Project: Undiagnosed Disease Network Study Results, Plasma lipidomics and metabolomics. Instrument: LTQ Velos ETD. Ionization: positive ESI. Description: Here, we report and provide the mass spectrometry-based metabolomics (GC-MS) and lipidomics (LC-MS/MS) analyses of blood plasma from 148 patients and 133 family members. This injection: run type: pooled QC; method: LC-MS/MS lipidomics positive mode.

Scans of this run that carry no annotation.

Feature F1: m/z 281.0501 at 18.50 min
  71.0404/18
  120.9936/22
  149.1360/19
  155.1782/40
  204.9969/20
  205.9690/25
  210.8785/40
  220.9051/28
  222.9222/22
  245.1294/45
  255.0025/29
  265.1295/100
  267.9173/55
  268.9512/34

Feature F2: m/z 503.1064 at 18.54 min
  147.0657/27
  149.0449/100
  167.0556/12
  221.0844/25
  239.0952/8
  281.0513/86
  299.0618/63
  326.9660/28
  341.0179/22
  344.9766/38
  359.0289/15
  415.0371/51

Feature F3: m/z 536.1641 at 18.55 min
  147.0656/14
  149.0449/52
  167.0555/6
  221.0844/13
  223.0639/9
  281.0512/100
  299.0617/71
  326.9660/11
  341.0178/16
  344.9766/16
  359.0287/13
  415.0370/53

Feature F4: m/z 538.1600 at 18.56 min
  147.0654/21
  149.0448/82
  151.0416/22
  281.0510/89
  282.0513/40
  283.0484/97
  299.0615/62
  300.0620/27
  301.0591/73
  343.0157/20
  346.9740/22
  361.0265/18
  416.0369/17
  417.0348/100

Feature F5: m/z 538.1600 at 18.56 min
  280.9830/9
  281.9662/5
  283.0067/11
  504.9938/48
  521.0047/100

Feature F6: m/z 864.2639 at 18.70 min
  149.0448/16
  221.0841/10
  223.0630/11
  237.0793/68
  266.9983/15
  281.0510/32
  285.0098/30
  299.0618/22
  341.0175/36
  355.0701/100
  359.0284/32
  429.0875/12
  478.3288/13
  526.3304/29

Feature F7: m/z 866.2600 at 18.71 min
  281.0683/19
  355.0719/92
  356.0949/53
  357.0778/67
  429.0998/18
  431.0516/20
  446.1070/15
  447.0836/20
  504.1261/16
  505.1251/26
  579.1147/20
  816.5116/23
  817.1882/100
  831.1490/50

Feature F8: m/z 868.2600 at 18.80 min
  355.0475/26
  356.2130/38
  357.0753/100
  358.2243/40
  431.1821/17
  433.1442/15
  447.2506/25
  505.2201/27
  506.1113/13
  507.1606/24
  817.1342/13
  818.6397/52
  819.3160/70
  833.3271/34

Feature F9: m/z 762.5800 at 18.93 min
  124.9998/4
  184.0733/100
  185.0769/42
  186.0777/48
  187.0812/10

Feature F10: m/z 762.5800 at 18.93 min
  184.0189/100
  185.0096/60
  186.0204/60
  187.0861/12

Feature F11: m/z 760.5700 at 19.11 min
  183.9822/100
  184.9875/31
  185.9654/12

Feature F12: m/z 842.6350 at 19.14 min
  146.9816/14
  184.0733/100
  637.5216/5
  659.5010/34

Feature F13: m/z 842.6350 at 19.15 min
  183.9686/7
  659.5234/12
  783.4503/100
  784.4821/96

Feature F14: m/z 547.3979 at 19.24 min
  305.0943/100
  323.0715/23
  435.1133/47

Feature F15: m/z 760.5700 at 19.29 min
  183.9763/100
  184.9679/31
  185.9570/11

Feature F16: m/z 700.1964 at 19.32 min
  149.0448/12
  163.0605/9
  221.0844/17
  225.0429/9
  237.0795/100
  281.0512/10
  285.0096/7
  299.0616/7
  341.0177/48
  355.0701/49
  359.0287/36
  400.9850/7
  429.0885/53
  475.0034/6

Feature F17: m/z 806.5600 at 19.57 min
  146.9819/43
  184.0735/4
  601.5199/25
  623.5016/100
  747.4939/64
  806.5674/38

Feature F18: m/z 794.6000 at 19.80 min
  183.9831/100
  184.9731/18
  185.9630/4
  526.2528/5
  527.2787/7
  611.4161/11
  735.3853/49

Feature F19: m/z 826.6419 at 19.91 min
  184.0405/10
  280.0356/7
  462.4833/11
  464.2724/20
  570.4717/12
  589.3648/11
  603.5435/10
  643.5283/16
  764.5154/10
  766.5057/30
  767.5063/100
  768.5681/67
  791.6025/6
  808.2718/20

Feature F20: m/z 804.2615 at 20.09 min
  237.0586/26
  533.1352/4
  754.2224/11
  755.1558/100

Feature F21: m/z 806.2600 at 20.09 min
  237.0793/100
  238.0798/27
  239.0758/25
  311.0978/5

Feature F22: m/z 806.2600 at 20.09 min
  237.0060/19
  238.0130/7
  239.0093/5
  747.4066/7
  755.4643/4
  756.3544/20
  757.1190/100

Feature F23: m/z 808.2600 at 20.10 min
  184.0733/19
  237.0795/100
  238.0800/49
  239.0760/70
  240.0768/14
  241.0717/6
  313.0957/6
  624.5085/4

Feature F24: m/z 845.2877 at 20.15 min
  184.1325/10
  464.3613/11
  506.4917/6
  551.5162/7
  753.4363/8
  756.6337/13
  757.6963/7
  784.7286/11
  785.5253/100
  786.4596/42
  797.5482/5
  804.6368/5
  826.4831/5
  832.8258/9

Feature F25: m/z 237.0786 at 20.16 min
  103.9728/58
  105.0596/5
  132.0606/5
  135.0977/12
  159.0746/22
  160.9980/24
  163.0789/6
  172.0693/10
  177.0852/13
  207.9423/10
  218.0373/15
  219.1719/100

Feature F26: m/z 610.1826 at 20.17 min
  147.0656/4
  149.0449/15
  221.0845/32
  239.0951/10
  266.9991/11
  281.0513/20
  285.0098/21
  299.0618/14
  355.0701/100
  400.9845/16
  415.0370/11
  418.9953/5

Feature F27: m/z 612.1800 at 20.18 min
  149.0448/23
  221.0844/38
  222.0849/12
  223.0810/16
  281.0513/17
  283.0484/15
  285.0097/21
  287.0067/14
  299.0617/13
  355.0700/67
  356.0705/47
  357.0675/100
  402.9823/19
  417.0349/14

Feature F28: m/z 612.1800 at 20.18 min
  221.0180/5
  355.0581/65
  356.0541/48
  357.0616/100
  373.0830/5
  579.0880/9

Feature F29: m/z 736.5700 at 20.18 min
  184.0733/100
  185.0769/24
  186.0776/10

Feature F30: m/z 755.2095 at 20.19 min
  183.9420/15
  207.0187/9
  236.9853/100
  311.0320/21
  532.9926/30
  695.4692/7

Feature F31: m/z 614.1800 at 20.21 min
  283.0626/5
  355.1048/20
  356.0732/27
  357.0717/100
  358.0786/44
  359.0643/72
  373.1620/5
  581.0962/9
  596.9806/5

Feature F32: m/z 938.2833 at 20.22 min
  149.0449/17
  221.0838/7
  223.0631/9
  225.0426/13
  237.0793/78
  266.9985/23
  281.0510/32
  285.0096/40
  299.0613/26
  341.0179/50
  355.0701/100
  359.0288/38
  429.0874/10
  673.5183/7

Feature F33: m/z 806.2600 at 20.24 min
  237.0793/100
  238.0798/25
  239.0758/27
  311.0976/5

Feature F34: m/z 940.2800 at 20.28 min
  341.0365/22
  343.0057/18
  355.0239/47
  356.0040/19
  356.9951/19
  371.1241/20
  429.0112/100
  430.0385/60
  431.0972/80
  445.0789/17
  782.5297/16
  890.0532/21
  891.0416/99
  905.1626/44

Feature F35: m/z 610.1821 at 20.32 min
  147.0655/4
  149.0447/14
  221.0841/30
  239.0948/10
  266.9987/10
  281.0509/19
  285.0094/19
  299.0612/13
  355.0695/100
  400.9840/15
  415.0364/11
  418.9946/4

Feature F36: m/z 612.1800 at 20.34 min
  149.0447/23
  221.0842/39
  223.0804/15
  281.0506/17
  283.0481/14
  285.0096/18
  287.0069/15
  299.0612/12
  301.0586/11
  355.0695/69
  356.0700/40
  357.0671/100
  402.9815/20
  417.0343/13

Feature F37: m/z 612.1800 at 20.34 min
  221.0642/4
  355.0746/62
  356.1120/37
  357.0950/100
  373.1062/4
  579.0853/9

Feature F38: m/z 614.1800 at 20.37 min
  283.2211/6
  355.0889/18
  356.0608/26
  357.0708/100
  358.1777/44
  359.0709/69
  373.0873/5
  580.9144/11
  597.2720/5

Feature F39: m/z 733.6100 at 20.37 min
  184.0732/100
  185.0768/29
  186.0775/11

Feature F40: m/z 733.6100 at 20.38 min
  184.0617/100
  185.0414/30
  186.0455/12
  715.5976/16

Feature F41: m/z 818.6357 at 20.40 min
  184.0909/21
  759.4922/14
  760.5220/100

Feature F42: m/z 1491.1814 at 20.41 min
  731.6875/50
  760.5825/89
  774.5851/10
  943.5822/100

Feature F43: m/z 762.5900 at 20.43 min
  184.0220/100
  185.0003/30
  185.9770/11

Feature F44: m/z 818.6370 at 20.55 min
  184.0072/71
  504.3701/63
  505.2798/19
  506.3730/29
  507.2822/21
  526.2891/34
  527.3572/20
  666.0309/16
  676.1005/91
  676.9008/72
  677.5670/23
  690.1648/17
  759.4564/100
  760.5193/83

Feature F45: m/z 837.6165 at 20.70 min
  184.0075/100
  185.0141/24
  186.0144/10

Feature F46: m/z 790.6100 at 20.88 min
  124.9997/4
  184.0732/100
  185.0768/41
  186.0776/41
  187.0811/9

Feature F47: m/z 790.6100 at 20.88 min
  183.9487/100
  184.9561/45
  185.9635/41
  186.9831/8

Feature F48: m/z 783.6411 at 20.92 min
  183.9973/100
  600.5078/7
  723.4941/5
  724.4418/28
  765.5764/13

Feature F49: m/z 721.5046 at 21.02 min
  183.8964/100
  293.2243/19
  425.3978/12
  502.2101/16
  580.6139/11
  596.6243/17
  597.5721/31
  600.6296/15
  605.4980/9
  659.6418/19
  661.3430/16
  672.2651/13
  677.5432/7
  703.4995/36

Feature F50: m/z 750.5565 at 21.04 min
  146.9818/70
  184.0732/100
  185.0769/22
  186.0776/6
  387.2908/5
  551.3088/6
  603.5300/5
  604.5374/19
  607.3812/5
  625.5165/14
  626.5210/26
  712.5568/4

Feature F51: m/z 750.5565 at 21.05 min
  184.0751/15
  185.0581/4
  361.3004/4
  364.2421/5
  390.2946/10
  392.3058/6
  604.6535/5
  625.5439/69
  626.5925/100
  663.5214/18
  732.6559/4

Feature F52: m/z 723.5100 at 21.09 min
  184.0888/7
  184.9889/5
  576.5765/6
  582.4657/4
  598.7569/23
  599.4656/100
  625.4164/11
  663.2829/26
  664.4030/42
  704.7178/6
  705.4788/16
  706.4366/10

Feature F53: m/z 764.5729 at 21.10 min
  102.1275/100
  184.0732/40
  185.0768/12
  186.0777/8
  361.2724/5
  378.2784/4
  387.2890/27

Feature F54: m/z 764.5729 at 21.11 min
  184.0243/23
  185.0387/5
  186.0353/6
  280.3151/4
  361.3784/15
  378.2694/100
  387.2708/56
  404.2587/54
  623.4197/9
  705.4334/11
  746.4697/21
  747.4844/8

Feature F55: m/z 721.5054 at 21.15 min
  184.0733/100
  185.0770/26
  186.0777/17

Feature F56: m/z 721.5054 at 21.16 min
  183.9675/100
  184.9796/32
  185.9882/20
  480.2504/5
  481.3672/5
  597.5196/13

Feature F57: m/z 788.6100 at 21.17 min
  183.9963/100
  184.9883/22
  186.0000/6

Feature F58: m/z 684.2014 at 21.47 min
  149.0448/31
  207.0322/9
  221.0844/47
  225.0429/29
  239.0950/16
  281.0512/19
  285.0096/19
  299.0617/13
  341.0176/100
  355.0699/71
  359.0285/74
  400.9843/18
  429.0884/46
  475.0033/9

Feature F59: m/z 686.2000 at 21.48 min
  149.0447/61
  221.0843/69
  225.0429/45
  285.0094/23
  341.0174/97
  342.0177/58
  343.0153/100
  355.0696/60
  356.0702/36
  357.0674/59
  359.0283/71
  360.0287/46
  361.0257/73
  431.0868/40

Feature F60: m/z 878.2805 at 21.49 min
  237.0808/24
  607.0919/7
  828.2328/12
  829.1824/100

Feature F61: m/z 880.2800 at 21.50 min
  223.0640/5
  237.0793/100
  238.0799/26
  239.0758/23
  311.0976/6

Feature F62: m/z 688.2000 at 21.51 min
  149.0447/47
  221.0842/42
  223.0803/35
  341.0176/37
  342.0182/32
  343.0152/100
  344.0155/41
  345.0135/40
  357.0672/62
  359.0342/29
  360.0290/29
  361.0259/78
  362.0260/29
  431.0863/30

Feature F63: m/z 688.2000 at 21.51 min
  342.0144/7
  343.0330/17
  343.9600/8
  344.9346/8
  355.0732/8
  356.0289/8
  356.9897/25
  358.0346/10
  358.9572/13
  429.0577/16
  430.0542/25
  431.0049/100
  432.0029/63
  432.9956/92

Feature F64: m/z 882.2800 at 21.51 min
  163.0605/5
  223.0640/5
  237.0793/100
  238.0799/41
  239.0758/57
  240.0776/10
  311.0981/6
  313.0951/4

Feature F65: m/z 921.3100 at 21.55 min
  296.1219/7
  490.4387/8
  634.4411/10
  666.0729/5
  773.6175/8
  834.4692/11
  835.7239/100
  836.6245/52
  860.5989/27
  861.5652/21
  903.8588/12

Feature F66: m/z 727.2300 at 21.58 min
  326.6938/31
  365.3977/29
  392.3488/37
  393.1249/55
  417.1265/27
  569.3533/29
  571.6276/56
  612.0923/26
  640.2101/30
  668.1234/97
  681.8501/68
  708.5414/100
  709.5320/49
  710.5128/54

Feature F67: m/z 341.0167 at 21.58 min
  324.9459/100
  326.0217/11

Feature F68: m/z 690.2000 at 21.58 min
  149.0449/45
  151.0416/37
  223.0806/55
  227.0389/34
  343.0148/84
  344.0155/66
  345.0125/100
  357.0679/57
  358.0684/62
  359.0647/71
  361.0269/70
  362.0261/62
  363.0240/77
  433.0861/48

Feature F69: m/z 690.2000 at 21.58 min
  343.0996/11
  343.9982/6
  345.0128/18
  357.0903/15
  358.1216/8
  359.0439/17
  360.1380/8
  430.1661/9
  431.0661/43
  432.0617/48
  433.0484/100
  434.0731/50
  435.0455/51
  449.1495/5

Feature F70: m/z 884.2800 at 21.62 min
  237.1300/6
  238.0354/5
  239.0587/8
  240.0381/4
  835.0561/100

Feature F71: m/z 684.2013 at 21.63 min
  147.0655/9
  149.0448/29
  207.0326/8
  221.0844/51
  225.0429/29
  239.0951/14
  281.0512/17
  285.0098/17
  299.0617/13
  341.0176/100
  355.0701/69
  359.0286/74
  400.9846/15
  429.0884/43

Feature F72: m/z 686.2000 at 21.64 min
  149.0450/54
  221.0845/65
  225.0435/43
  341.0175/100
  342.0182/48
  343.0159/94
  355.0703/60
  356.0703/30
  357.0681/73
  359.0284/69
  360.0293/37
  361.0261/76
  429.0891/27
  431.0868/56

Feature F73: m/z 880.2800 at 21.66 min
  163.0602/5
  237.0794/100
  238.0798/24
  239.0759/25
  311.0980/5

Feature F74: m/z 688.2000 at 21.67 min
  149.0449/47
  221.0846/38
  223.0814/39
  225.0431/29
  341.0171/37
  343.0148/100
  344.0157/42
  345.0143/40
  357.0681/63
  358.0659/28
  359.0355/32
  361.0258/79
  362.0257/31
  363.0248/29

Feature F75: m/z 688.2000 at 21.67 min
  343.0814/13
  343.9608/9
  345.0747/7
  355.0577/6
  356.1957/9
  357.0678/20
  358.0969/11
  359.0437/12
  429.0312/16
  430.0588/31
  431.0588/99
  432.0614/59
  433.0327/100

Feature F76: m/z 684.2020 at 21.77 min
  149.0448/27
  207.0322/9
  221.0844/47
  225.0429/27
  239.0950/15
  266.9987/9
  281.0512/18
  285.0096/18
  299.0615/14
  341.0176/100
  355.0699/72
  359.0286/78
  400.9846/17
  429.0884/44

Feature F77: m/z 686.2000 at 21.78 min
  149.0448/50
  221.0845/64
  225.0431/34
  341.0175/87
  342.0174/42
  343.0154/100
  355.0701/62
  356.0703/34
  357.0675/65
  359.0284/66
  360.0293/27
  361.0260/74
  429.0889/30
  431.0875/52

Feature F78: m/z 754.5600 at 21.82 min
  361.2408/16
  362.2492/25
  363.2369/17
  392.2530/65
  393.2613/100
  394.2543/56
  613.6125/5
  736.5174/26

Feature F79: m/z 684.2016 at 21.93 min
  147.0656/10
  149.0449/33
  221.0845/47
  225.0431/29
  239.0950/16
  266.9992/10
  281.0513/21
  285.0099/20
  299.0620/14
  341.0178/100
  355.0702/61
  359.0288/73
  400.9843/17
  429.0887/32

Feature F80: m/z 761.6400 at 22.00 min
  183.9366/100
  184.9604/33
  185.9667/11
  743.6141/19

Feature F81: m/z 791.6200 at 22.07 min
  184.0433/100
  185.0356/27
  186.0188/19
  762.2576/6

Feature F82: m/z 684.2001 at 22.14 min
  149.0449/35
  207.0324/10
  221.0844/46
  225.0429/30
  239.0950/14
  266.9992/12
  281.0513/19
  285.0099/23
  299.0617/14
  341.0178/100
  355.0702/55
  359.0287/73
  400.9849/17
  429.0888/20

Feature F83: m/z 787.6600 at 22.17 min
  183.9711/100
  184.9839/24
  185.9299/6
  769.5292/27

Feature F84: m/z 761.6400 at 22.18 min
  184.0097/100
  185.0410/25
  186.0255/9
  637.5901/5
  743.6014/19

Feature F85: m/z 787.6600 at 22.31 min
  184.0215/100
  185.0437/27
  186.0207/8
  769.7021/21

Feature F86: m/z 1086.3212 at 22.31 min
  281.0862/20
  341.0767/11
  342.0862/11
  354.9962/100
  356.0560/45
  371.0766/15
  428.9631/51
  429.9949/31
  503.0202/33
  504.0605/20
  578.1482/15
  1037.4131/16
  1038.0778/96
  1052.3171/32

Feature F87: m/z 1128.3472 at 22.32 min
  421.1292/33
  498.4021/100
  499.3227/29
  500.3474/38
  636.1871/36
  808.5715/77
  810.7758/22
  840.7657/27
  846.2824/20
  878.9427/26
  884.6694/28
  1052.9246/21
  1054.8711/47
  1112.0365/50

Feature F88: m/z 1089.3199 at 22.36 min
  281.0087/88
  281.9849/38
  283.0716/30
  355.0504/86
  356.0894/48
  357.0585/31
  371.0590/26
  429.1302/42
  429.9695/64
  431.0960/34
  504.0964/34
  1039.1907/99
  1040.1324/100
  1054.1089/81

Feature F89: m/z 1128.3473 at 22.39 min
  266.9578/24
  498.4087/35
  563.0060/38
  637.1202/21
  807.5538/63
  844.8320/18
  951.6663/23
  1067.8202/41
  1069.9744/22
  1076.7462/22
  1083.3014/15
  1084.9554/20
  1109.6366/24
  1110.8206/100

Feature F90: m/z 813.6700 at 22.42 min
  183.9999/100
  185.0135/26
  186.0740/8
  794.6898/7
  795.5889/23
  796.6062/7

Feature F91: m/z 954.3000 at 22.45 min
  163.0605/4
  223.0638/5
  237.0794/100
  238.0800/26
  239.0758/18
  311.0979/5
